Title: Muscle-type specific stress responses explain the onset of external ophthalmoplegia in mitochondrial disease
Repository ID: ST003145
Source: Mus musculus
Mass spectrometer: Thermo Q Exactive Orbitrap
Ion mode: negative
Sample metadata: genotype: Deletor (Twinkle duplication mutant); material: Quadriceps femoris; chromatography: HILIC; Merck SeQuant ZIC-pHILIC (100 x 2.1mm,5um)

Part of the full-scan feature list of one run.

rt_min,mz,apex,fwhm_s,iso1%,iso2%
10.74,115.004,2.1e5,8,-,-
10.76,191.020,2.4e6,14,-,-
10.76,487.100,1.6e6,9,-,-
10.76,209.031,1.1e6,14,-,-
10.76,129.020,9.6e5,15,-,-
10.76,166.054,5.2e5,26,-,-
10.76,143.108,4.1e5,20,-,-
10.78,558.066,7.2e5,10,-,-
10.80,171.007,5.8e6,9,4,-
10.80,131.083,3.4e6,6,-,-
10.80,216.099,1.2e6,7,-,-
10.80,224.024,8.8e5,10,-,-
10.80,256.071,6.3e5,6,-,-
10.80,291.012,4.1e5,9,-,-
10.80,505.073,4.0e5,6,-,-
10.80,273.002,2.7e5,12,-,-
10.82,162.957,2.9e6,8,-,-
10.82,423.091,2.1e6,9,16,-
10.82,252.988,7.1e5,8,-,-
10.82,357.104,3.9e5,12,-,-
10.82,516.204,3.6e5,6,-,-
10.84,78.959,1.0e6,13,-,-
10.84,310.994,5.4e5,7,-,-
10.84,162.049,4.2e5,23,-,-
10.86,61.006,7.5e6,6,-,-
10.86,101.025,7.8e5,14,-,-
10.88,571.129,5.1e5,13,-,-
10.88,113.025,3.0e5,11,-,-
10.88,91.668,2.1e5,14,-,-
10.90,405.011,6.3e5,8,-,-
10.90,300.049,5.1e5,13,-,-
10.90,119.035,3.8e5,21,-,-
10.92,323.029,6.0e6,11,12,-
10.92,166.029,9.1e5,12,-,-
10.92,606.075,8.2e5,9,-,-
10.92,313.044,7.8e5,7,-,-
10.92,263.077,4.7e5,19,-,-
10.94,221.067,1.4e6,20,-,-
10.94,143.035,6.3e5,23,-,-
10.94,665.147,4.5e5,8,-,-
10.94,71.014,4.0e5,26,-,-
10.94,683.228,3.8e5,7,-,-
10.94,302.534,3.2e5,8,-,-
10.94,203.068,2.2e5,5,-,-
10.96,341.109,6.0e6,19,15,-
10.96,61.006,4.3e6,6,-,-
10.96,134.047,4.1e5,13,-,-
10.96,83.014,2.6e5,11,-,-
10.98,161.046,5.2e6,22,-,-
10.98,179.056,2.1e6,20,-,-
10.98,101.025,8.6e5,12,-,-
10.98,96.970,7.3e5,6,-,-
10.98,281.088,6.8e5,20,-,-
10.98,173.010,4.3e5,8,-,-
11.00,74.994,4.4e5,33,-,-
11.03,59.014,2.8e6,34,-,-
11.03,228.028,5.5e5,12,-,-
11.03,59.025,3.6e5,7,-,-
11.05,117.020,6.3e6,9,4,-
11.07,129.020,2.0e6,8,-,-
11.07,689.160,1.2e6,8,-,-
11.07,96.970,6.0e5,7,-,-
11.07,73.030,5.7e5,15,-,-
11.09,60.981,7.8e6,7,-,-
11.11,78.959,2.0e6,8,-,-
11.11,347.058,1.0e6,7,-,-
11.11,89.002,3.4e5,22,-,-
11.13,347.215,6.0e5,12,-,-
11.15,135.031,2.1e6,10,-,-
11.17,60.980,7.1e6,19,-,-
11.17,267.074,5.3e6,9,12,-
11.17,78.959,2.9e6,6,-,-
11.17,77.235,1.8e6,9,-,-
11.17,426.023,1.8e6,14,-,-
11.17,173.515,8.6e5,8,-,-
11.17,138.980,6.3e5,8,-,-
11.17,211.001,5.3e5,22,-,-
11.17,774.074,5.0e5,15,-,-
11.19,577.060,7.2e6,9,18,6
11.19,77.233,8.1e5,10,-,-
11.19,133.014,5.7e5,7,-,-
11.19,86.762,4.6e5,10,-,-
11.19,60.021,4.2e5,89,-,-
11.21,239.035,4.8e5,10,-,-
11.23,459.031,2.6e6,13,-,-
11.23,140.012,1.9e6,12,-,-
11.23,387.020,4.3e5,14,-,-
11.23,229.006,3.7e5,13,-,-
11.25,488.059,4.4e5,6,-,-
11.27,74.994,4.4e5,9,-,-
11.29,59.997,4.4e5,111,-,-
11.29,179.056,3.6e5,16,-,-
11.31,96.970,3.8e6,5,-,-
11.33,322.045,1.2e6,8,-,-
11.33,101.025,6.2e5,12,-,-
11.35,503.162,2.0e6,18,25,-
11.35,145.014,1.8e6,8,-,-
11.35,103.004,1.6e6,8,-,-
11.36,445.017,5.5e6,7,12,-
11.36,326.989,3.2e6,8,-,-
